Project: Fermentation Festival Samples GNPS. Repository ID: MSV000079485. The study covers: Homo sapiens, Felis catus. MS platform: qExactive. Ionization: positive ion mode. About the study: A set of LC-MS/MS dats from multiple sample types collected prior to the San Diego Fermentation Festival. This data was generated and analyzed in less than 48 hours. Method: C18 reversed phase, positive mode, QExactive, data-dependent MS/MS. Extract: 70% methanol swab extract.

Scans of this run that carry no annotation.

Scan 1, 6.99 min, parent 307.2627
-----
> 107.086  18
> 109.101  100
> 119.086  11
> 121.101  22
> 123.117  35
> 131.085  13
> 133.101  9
> 135.116  22
> 137.132  17
> 147.117  6
> 149.132  12
> 151.148  18
> 159.117  10
> 165.163  6
> 173.132  16
> 187.148  25
> 237.184  6
> 307.264  12
-----

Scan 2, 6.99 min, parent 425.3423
-----
> 105.070  20
> 107.086  23
> 109.101  44
> 121.101  43
> 123.117  26
> 133.101  33
> 135.117  31
> 137.133  29
> 147.117  40
> 149.132  32
> 159.117  23
> 161.132  100
> 175.148  21
> 189.164  49
> 191.179  43
> 203.179  21
> 217.195  23
> 425.342  70
-----

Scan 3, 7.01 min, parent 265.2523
-----
> 107.086  25
> 109.101  49
> 111.081  10
> 111.117  34
> 121.101  57
> 123.117  22
> 125.133  6
> 135.117  59
> 137.132  11
> 139.112  7
> 149.132  45
> 151.148  12
> 163.148  28
> 165.164  11
> 177.163  15
> 191.179  9
> 247.242  66
> 265.252  100
-----

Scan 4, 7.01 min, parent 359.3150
-----
> 109.101  91
> 111.117  27
> 123.117  40
> 137.133  17
> 151.148  8
> 267.268  4
> 285.278  21
> 341.304  100
-----

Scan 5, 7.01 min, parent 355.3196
-----
> 107.086  16
> 109.101  100
> 111.117  54
> 121.101  22
> 123.117  56
> 133.101  13
> 135.117  20
> 137.132  22
> 147.117  16
> 149.133  19
> 161.132  17
> 175.148  14
> 285.010  17
> 301.290  13
> 308.900  19
> 319.300  18
> 335.167  14
> 337.183  15
-----

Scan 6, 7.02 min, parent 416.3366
-----
> 109.101  15
> 115.076  9
> 123.117  7
> 125.060  100
> 137.133  4
> 143.070  66
> 239.236  15
-----

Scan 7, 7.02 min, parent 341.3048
-----
> 103.076  3
> 107.086  2
> 109.101  31
> 111.117  13
> 121.101  3
> 123.117  20
> 137.133  4
> 149.133  3
> 176.986  4
> 187.006  4
> 191.001  4
> 205.016  3
> 267.269  2
> 271.193  2
> 285.278  11
> 319.344  3
> 341.305  100
-----

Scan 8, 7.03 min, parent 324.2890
-----
> 107.086  28
> 109.101  40
> 111.081  30
> 111.117  29
> 121.101  60
> 123.117  22
> 125.096  33
> 135.117  74
> 139.112  38
> 149.132  65
> 153.127  35
> 163.148  50
> 167.143  24
> 177.164  39
> 181.158  19
> 191.179  29
> 247.241  100
> 265.252  46
-----

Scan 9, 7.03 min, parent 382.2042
-----
> 169.031  9
> 172.990  22
> 176.985  39
> 183.048  16
> 187.006  61
> 191.001  100
> 197.063  10
> 201.021  40
> 205.016  58
> 211.079  13
> 215.037  16
> 219.032  18
> 225.093  10
> 241.052  11
> 243.068  10
> 337.148  12
> 339.162  22
> 341.178  12
-----

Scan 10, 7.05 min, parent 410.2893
-----
> 105.034  12
> 149.060  95
> 227.200  100
-----

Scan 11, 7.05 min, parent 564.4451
-----
> 201.148  5
> 207.135  22
> 208.139  13
> 215.128  15
> 251.125  5
> 309.278  100
-----

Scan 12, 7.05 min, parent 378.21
-----
> 333.151  10
> 335.166  80
> 337.182  95
> 353.176  13
> 355.193  100
-----

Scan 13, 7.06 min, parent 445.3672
-----
> 107.086  50
> 109.101  49
> 111.117  36
> 121.101  39
> 123.081  41
> 123.117  34
> 135.117  34
> 145.101  43
> 149.132  37
> 159.117  33
> 173.096  48
> 175.112  28
> 199.148  28
> 255.174  37
> 269.190  76
> 381.352  31
> 409.346  100
> 427.357  58
-----

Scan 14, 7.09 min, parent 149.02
-----
> 105.034  63
> 121.028  14
> 121.101  3
> 131.049  4
> 149.023  100
-----

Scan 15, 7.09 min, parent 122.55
-----
> 105.034  100
-----

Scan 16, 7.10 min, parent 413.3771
-----
> 105.070  13
> 107.086  11
> 109.101  18
> 121.101  11
> 133.101  17
> 135.117  13
> 145.101  14
> 147.117  17
> 159.117  46
> 161.132  21
> 173.132  26
> 187.148  15
> 201.164  20
> 213.163  22
> 241.195  12
> 255.210  19
> 395.367  100
> 413.378  31
-----

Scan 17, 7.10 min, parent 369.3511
-----
> 107.086  19
> 109.101  51
> 119.086  16
> 121.101  28
> 123.117  21
> 133.101  20
> 135.117  62
> 147.117  100
> 149.132  26
> 161.132  79
> 163.148  17
> 175.148  34
> 189.163  24
> 203.179  19
> 215.180  24
> 243.211  22
> 259.241  16
> 369.352  97
-----

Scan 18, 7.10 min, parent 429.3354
-----
> 105.070  12
> 107.086  26
> 109.101  26
> 111.117  13
> 119.086  13
> 121.101  40
> 123.117  15
> 133.101  20
> 135.117  100
> 149.132  26
> 157.101  10
> 159.117  10
> 163.148  40
> 177.164  21
> 275.273  81
> 383.328  10
> 393.351  13
> 411.365  15
-----

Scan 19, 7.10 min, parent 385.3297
-----
> 107.086  38
> 109.101  66
> 111.081  13
> 111.117  33
> 121.101  100
> 123.117  44
> 125.133  10
> 135.117  94
> 137.133  16
> 139.112  14
> 149.133  51
> 153.127  10
> 163.148  22
> 177.164  15
> 191.179  14
> 275.273  53
> 293.284  62
> 367.320  84
-----

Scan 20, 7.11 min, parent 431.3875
-----
> 105.070  11
> 109.101  11
> 121.101  10
> 133.101  13
> 135.117  12
> 145.101  11
> 147.117  12
> 149.132  9
> 159.117  34
> 161.132  13
> 173.132  13
> 187.148  13
> 201.163  12
> 213.163  15
> 241.195  11
> 255.210  12
> 395.367  48
> 413.377  100
-----

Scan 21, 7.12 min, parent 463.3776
-----
> 107.086  78
> 109.101  75
> 111.117  50
> 119.086  48
> 121.101  77
> 123.117  53
> 135.117  62
> 145.101  54
> 147.117  71
> 149.132  86
> 159.117  71
> 161.132  54
> 163.148  49
> 191.106  68
> 341.320  65
> 343.335  68
> 427.357  100
> 445.368  59
-----

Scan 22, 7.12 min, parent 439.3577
-----
> 107.086  15
> 109.101  40
> 119.086  28
> 121.101  36
> 123.117  32
> 133.101  15
> 135.117  19
> 137.132  23
> 147.117  18
> 159.117  18
> 163.148  16
> 173.132  19
> 175.148  18
> 191.179  19
> 219.174  15
> 235.169  19
> 421.346  37
> 439.359  100
-----

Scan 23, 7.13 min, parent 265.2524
-----
> 100.027  5
> 107.085  8
> 109.102  49
> 111.117  13
> 121.102  45
> 123.117  14
> 135.117  41
> 147.847  6
> 149.132  38
> 163.148  13
> 177.164  11
> 191.180  7
> 247.097  6
> 247.242  47
> 265.252  100
-----

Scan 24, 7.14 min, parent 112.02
-----
> 100.957  68
> 104.952  100
> 107.013  64
-----

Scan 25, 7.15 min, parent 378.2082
-----
> 102.999  5
> 132.891  5
> 330.789  4
> 335.167  70
> 337.182  100
> 355.193  87
-----

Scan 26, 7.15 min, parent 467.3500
-----
> 109.101  40
> 119.086  20
> 121.101  20
> 123.117  19
> 133.101  17
> 145.101  16
> 151.112  38
> 159.117  16
> 173.132  20
> 175.148  78
> 187.148  100
> 189.164  33
> 199.148  21
> 201.163  70
> 215.179  16
> 269.226  67
> 407.330  23
> 467.350  46
-----

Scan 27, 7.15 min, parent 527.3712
-----
> 109.101  34
> 121.101  15
> 123.117  21
> 145.101  13
> 151.112  69
> 173.132  16
> 175.148  69
> 187.148  100
> 189.164  30
> 199.148  19
> 201.163  64
> 215.179  16
> 219.174  12
> 269.226  56
> 389.320  13
> 407.330  19
> 467.352  13
> 486.363  22
-----

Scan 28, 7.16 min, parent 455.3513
-----
> 109.101  50
> 121.101  29
> 123.117  42
> 135.117  29
> 137.132  100
> 147.117  28
> 161.132  33
> 187.148  73
> 189.164  25
> 191.179  44
> 203.179  25
> 205.159  25
> 215.143  27
> 217.159  25
> 377.320  28
> 395.331  43
> 437.341  69
> 455.352  26
-----

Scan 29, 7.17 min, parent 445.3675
-----
> 107.086  57
> 109.101  90
> 111.117  36
> 121.101  55
> 123.117  46
> 133.101  41
> 135.117  46
> 145.101  49
> 147.117  58
> 149.132  52
> 159.117  50
> 161.132  41
> 163.148  37
> 173.132  35
> 191.107  41
> 269.189  76
> 409.346  99
> 427.356  100
-----

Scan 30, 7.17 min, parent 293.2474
-----
> 107.086  17
> 109.101  100
> 121.101  21
> 123.117  61
> 133.101  14
> 135.117  27
> 137.133  22
> 145.101  12
> 147.117  10
> 149.132  11
> 151.112  15
> 151.148  11
> 159.117  13
> 163.111  13
> 173.133  15
> 243.211  17
> 261.220  18
> 293.247  21
-----

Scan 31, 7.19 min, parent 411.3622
-----
> 107.086  26
> 109.101  47
> 121.101  32
> 123.117  24
> 133.101  29
> 135.117  27
> 145.101  31
> 147.117  26
> 149.133  21
> 157.101  42
> 159.117  47
> 161.132  42
> 173.132  20
> 199.148  22
> 213.164  19
> 253.195  24
> 393.351  100
> 411.363  93
-----

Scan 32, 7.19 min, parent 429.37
-----
> 107.086  22
> 109.101  36
> 119.086  20
> 121.101  19
> 123.117  26
> 133.101  21
> 135.117  32
> 145.101  32
> 147.117  33
> 149.132  24
> 157.101  36
> 159.117  46
> 161.132  23
> 173.132  30
> 175.112  21
> 253.194  22
> 393.352  95
> 411.363  100
-----

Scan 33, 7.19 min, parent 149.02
-----
> 105.034  60
> 121.029  14
> 121.039  3
> 131.049  5
> 149.023  100
-----

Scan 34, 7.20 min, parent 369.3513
-----
> 105.070  18
> 107.086  18
> 109.101  56
> 119.086  18
> 121.101  29
> 123.117  30
> 133.101  23
> 135.117  55
> 147.117  100
> 149.132  32
> 161.132  90
> 175.148  40
> 189.164  23
> 215.179  21
> 233.226  16
> 243.210  21
> 259.242  18
> 369.351  99
-----

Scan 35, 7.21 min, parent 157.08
-----
> 111.081  4
> 115.964  100
> 133.975  20
> 157.084  32
-----

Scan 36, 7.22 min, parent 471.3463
-----
> 107.086  27
> 109.101  29
> 121.101  38
> 123.117  19
> 133.101  10
> 135.117  20
> 137.133  11
> 147.117  23
> 149.133  26
> 159.117  22
> 161.132  36
> 175.148  9
> 189.164  10
> 191.179  12
> 231.210  100
> 395.367  9
> 425.338  11
> 471.347  80
-----

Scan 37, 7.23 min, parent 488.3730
-----
> 107.086  6
> 109.101  17
> 111.117  5
> 121.101  18
> 123.117  6
> 149.133  6
> 175.149  7
> 189.164  5
> 195.138  8
> 217.193  5
> 223.266  5
> 231.210  98
> 375.254  20
> 378.151  5
> 425.340  30
> 453.334  17
> 471.347  100
> 488.380  6
-----

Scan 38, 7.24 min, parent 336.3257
-----
> 100.076  20
> 107.086  24
> 109.101  88
> 111.117  23
> 114.091  20
> 121.101  34
> 123.117  55
> 128.107  14
> 133.101  24
> 135.117  38
> 137.132  25
> 147.117  25
> 149.132  28
> 161.132  21
> 175.147  15
> 301.289  37
> 319.299  100
> 336.324  19
-----

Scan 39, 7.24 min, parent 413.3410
-----
> 107.086  17
> 109.101  18
> 111.117  8
> 121.101  26
> 123.117  10
> 133.101  11
> 135.117  86
> 137.132  7
> 149.132  25
> 159.117  6
> 163.148  40
> 177.164  30
> 191.180  9
> 205.194  6
> 275.273  100
> 301.140  7
> 395.371  9
> 413.337  9
-----

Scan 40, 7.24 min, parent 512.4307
-----
> 110.097  14
> 120.081  5
> 121.065  16
> 126.091  16
> 138.091  100
> 139.075  15
> 156.102  79
> 174.113  32
> 175.148  4
> 203.180  5
> 311.294  4
> 476.408  6
> 494.420  64
> 512.435  38
-----

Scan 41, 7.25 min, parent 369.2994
-----
> 105.070  8
> 107.086  24
> 109.101  100
> 111.117  39
> 119.085  24
> 121.101  31
> 123.117  53
> 125.133  10
> 133.101  22
> 135.117  44
> 137.133  21
> 147.117  74
> 149.132  24
> 161.133  38
> 175.148  31
> 189.164  8
> 215.180  8
> 369.301  32
-----

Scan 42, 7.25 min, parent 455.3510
-----
> 107.086  20
> 109.101  41
> 121.101  25
> 123.117  22
> 135.117  24
> 137.132  15
> 147.117  15
> 149.132  15
> 161.132  14
> 187.148  14
> 189.163  13
> 205.195  27
> 217.159  26
> 217.195  14
> 231.211  15
> 395.331  19
> 437.341  100
> 455.352  78
-----

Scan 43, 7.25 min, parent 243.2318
-----
> 103.076  54
> 107.085  4
> 109.102  3
> 111.080  2
> 117.091  31
> 121.101  3
> 123.117  2
> 125.096  7
> 131.107  8
> 135.116  4
> 139.112  3
> 145.122  4
> 243.231  100
-----

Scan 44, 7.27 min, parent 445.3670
-----
> 107.086  33
> 109.102  38
> 121.101  24
> 123.117  25
> 133.101  31
> 135.117  26
> 145.102  33
> 159.117  24
> 173.096  30
> 199.148  23
> 241.195  23
> 269.189  30
> 287.201  33
> 381.350  37
> 391.336  38
> 409.347  84
> 427.355  100
> 445.371  38
-----

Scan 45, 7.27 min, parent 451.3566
-----
> 107.086  22
> 109.101  37
> 121.101  31
> 123.117  22
> 133.101  20
> 135.117  22
> 137.132  28
> 149.132  21
> 175.148  29
> 177.164  24
> 187.148  80
> 189.164  31
> 201.164  100
> 203.179  50
> 213.164  20
> 215.179  29
> 241.195  32
> 391.335  61
-----

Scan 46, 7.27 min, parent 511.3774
-----
> 105.070  17
> 107.086  20
> 109.101  33
> 119.086  33
> 121.101  25
> 133.101  38
> 135.117  21
> 147.117  39
> 161.132  28
> 173.132  23
> 175.148  76
> 177.164  19
> 187.148  59
> 189.163  46
> 201.164  59
> 203.179  100
> 215.179  24
> 391.335  32
-----

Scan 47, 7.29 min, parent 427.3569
-----
> 107.086  33
> 109.101  100
> 121.101  56
> 123.117  33
> 133.101  18
> 135.117  47
> 137.132  32
> 147.116  30
> 149.132  63
> 153.091  24
> 163.148  21
> 167.106  17
> 175.149  20
> 205.195  89
> 217.195  31
> 231.210  23
> 409.344  29
> 427.359  79
-----

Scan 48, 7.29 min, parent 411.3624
-----
> 107.086  34
> 109.101  72
> 119.086  27
> 121.101  39
> 123.117  45
> 133.101  31
> 135.117  37
> 147.116  33
> 149.132  30
> 157.101  40
> 159.117  87
> 161.132  53
> 173.133  55
> 187.148  29
> 213.163  31
> 239.179  27
> 253.194  29
> 393.352  100
-----

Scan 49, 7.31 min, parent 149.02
-----
> 105.034  53
> 121.029  18
> 121.101  3
> 131.049  3
> 149.023  100
-----

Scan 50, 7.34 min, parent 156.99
-----
> 115.964  100
> 133.975  21
> 139.112  5
-----

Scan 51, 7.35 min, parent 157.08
-----
> 115.964  100
> 133.975  17
> 139.112  5
> 157.084  40
-----

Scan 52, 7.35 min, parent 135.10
-----
> 107.049  9
> 107.086  100
> 110.141  5
-----

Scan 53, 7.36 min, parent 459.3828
-----
> 107.086  24
> 109.101  51
> 119.086  27
> 121.101  30
> 123.117  32
> 133.101  39
> 135.117  31
> 147.117  40
> 149.132  20
> 161.132  23
> 189.164  100
> 191.180  37
> 193.123  31
> 203.180  45
> 221.190  27
> 249.185  33
> 287.236  30
> 441.372  61
-----

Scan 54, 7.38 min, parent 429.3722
-----
> 105.070  27
> 107.086  38
> 109.102  43
> 121.101  31
> 123.117  24
> 133.101  33
> 135.117  38
> 145.101  38
> 147.117  38
> 149.132  26
> 157.101  34
> 159.117  35
> 161.133  32
> 227.179  25
> 253.194  25
> 393.351  100
> 411.363  100
> 429.377  38
-----

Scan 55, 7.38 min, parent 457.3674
-----
> 109.101  10
> 121.101  7
> 123.117  13
> 135.117  7
> 137.132  32
> 149.133  6
> 175.148  14
> 221.153  12
> 243.210  36
> 245.226  6
> 289.216  6
> 301.216  26
> 303.231  13
> 393.350  15
> 411.362  44
> 421.346  13
> 439.357  100
> 457.371  6
-----

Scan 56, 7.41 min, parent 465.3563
-----
> 101.060  14
> 107.086  6
> 109.101  24
> 121.101  14
> 125.060  20
> 129.055  8
> 131.085  4
> 145.101  9
> 149.096  32
> 163.111  24
> 167.107  6
> 181.123  7
> 191.107  31
> 209.117  100
> 212.085  4
> 465.353  77
-----

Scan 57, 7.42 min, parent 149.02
-----
> 105.034  61
> 121.029  16
> 121.101  3
> 131.049  5
> 149.023  100
-----

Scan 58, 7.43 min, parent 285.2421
-----
> 103.076  7
> 109.101  34
> 111.117  13
> 117.091  4
> 123.117  16
> 137.132  5
> 145.054  3
> 169.122  3
> 211.206  13
> 229.216  23
> 233.900  5
> 271.020  3
> 285.241  100
-----

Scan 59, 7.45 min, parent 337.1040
-----
> 109.101  14
> 123.117  9
> 297.950  4
> 337.104  100
-----

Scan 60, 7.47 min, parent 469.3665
-----
> 109.101  23
> 121.101  10
> 123.117  27
> 135.117  9
> 137.132  64
> 149.133  9
> 171.116  12
> 173.132  12
> 179.179  7
> 189.164  8
> 191.179  8
> 199.148  7
> 201.163  15
> 213.164  6
> 351.305  15
> 391.336  7
> 409.344  28
> 469.365  100
-----

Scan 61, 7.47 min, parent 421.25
-----
> 109.101  6
> 283.205  4
> 327.267  18
> 335.166  12
> 337.182  28
> 339.197  20
> 355.193  22
> 357.208  100
> 375.219  37
> 393.313  8
> 403.335  7
-----

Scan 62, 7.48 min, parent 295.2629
-----
> 105.070  18
> 107.086  26
> 109.101  51
> 111.117  23
> 119.086  28
> 121.101  32
> 123.117  26
> 133.101  43
> 135.117  33
> 147.117  38
> 149.132  35
> 151.112  16
> 161.132  40
> 163.148  26
> 175.148  30
> 189.164  21
> 245.226  100
> 263.236  54
-----

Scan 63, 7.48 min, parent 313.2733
-----
> 103.076  7
> 109.101  28
> 111.117  2
> 117.091  1
> 123.117  10
> 125.132  2
> 137.132  4
> 145.122  1
> 239.237  7
> 257.246  16
> 313.274  100
-----

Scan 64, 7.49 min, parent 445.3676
-----
> 107.086  53
> 109.101  66
> 111.117  36
> 121.101  53
> 123.117  38
> 133.101  39
> 135.117  36
> 145.101  47
> 147.117  39
> 199.148  45
> 251.180  40
> 269.190  63
> 287.200  100
> 359.029  41
> 381.353  38
> 391.337  42
> 409.346  73
> 427.356  87
-----

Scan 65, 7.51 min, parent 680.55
-----
> 312.289  9
> 313.293  12
> 508.509  23
> 521.511  12
> 538.520  7
> 539.522  100
-----

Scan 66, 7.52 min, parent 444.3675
-----
> 109.102  15
> 111.117  7
> 115.076  9
> 123.117  12
> 125.060  100
> 137.132  5
> 143.070  66
> 267.267  10
> 311.257  4
> 409.329  4
-----

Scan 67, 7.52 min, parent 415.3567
-----
> 107.086  4
> 109.101  6
> 111.117  4
> 121.065  7
> 121.101  4
> 123.117  4
> 133.101  4
> 145.101  4
> 147.117  4
> 149.132  4
> 157.101  4
> 159.117  7
> 161.096  4
> 175.112  10
> 253.195  4
> 379.336  15
> 397.346  35
> 415.356  100
-----

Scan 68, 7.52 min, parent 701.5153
-----
> 120.966  9
> 184.073  7
> 334.271  45
> 348.288  8
> 538.519  7
> 560.500  100
> 578.511  22
> 658.477  46
> 701.520  23
-----

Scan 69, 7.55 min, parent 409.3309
-----
> 107.086  44
> 109.101  88
> 111.081  13
> 111.117  39
> 121.101  100
> 123.117  37
> 125.096  5
> 135.117  83
> 137.132  14
> 139.112  10
> 149.132  35
> 151.148  5
> 163.148  14
> 165.164  5
> 247.241  21
> 257.045  23
> 265.252  24
> 409.328  58
-----

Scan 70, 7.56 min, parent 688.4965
-----
> 125.096  46
> 153.091  13
> 171.101  18
> 184.073  10
> 189.112  58
> 227.127  100
> 245.138  12
> 397.221  42
> 415.232  16
> 465.357  5
> 483.366  35
> 653.461  4
-----

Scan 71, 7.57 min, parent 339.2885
-----
> 107.086  32
> 109.101  53
> 111.081  10
> 111.117  22
> 121.101  64
> 123.117  21
> 125.096  9
> 125.133  4
> 135.117  46
> 137.133  4
> 139.112  10
> 149.132  31
> 153.127  3
> 163.148  6
> 165.163  7
> 247.242  14
> 265.253  16
> 339.290  100
-----

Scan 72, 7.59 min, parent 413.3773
-----
> 105.070  16
> 109.101  20
> 133.101  21
> 135.117  18
> 145.101  26
> 147.117  27
> 159.117  83
> 161.132  41
> 173.132  38
> 177.127  19
> 187.148  19
> 199.148  21
> 201.163  18
> 213.163  28
> 241.195  15
> 255.210  27
> 395.367  100
> 413.379  22
-----

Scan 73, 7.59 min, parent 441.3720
-----
> 107.086  22
> 109.101  41
> 121.101  31
> 123.117  21
> 133.101  21
> 135.117  26
> 149.132  17
> 161.132  17
> 163.148  14
> 175.148  29
> 177.164  16
> 189.164  15
> 191.179  14
> 193.158  16
> 219.174  20
> 311.273  20
> 405.351  51
> 423.362  100
-----

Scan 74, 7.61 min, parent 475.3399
-----
> 143.107  5
> 173.117  15
> 188.070  3
> 219.099  14
> 251.047  19
> 256.852  4
> 258.070  3
> 307.108  34
> 337.273  6
> 363.172  34
> 475.335  100
-----
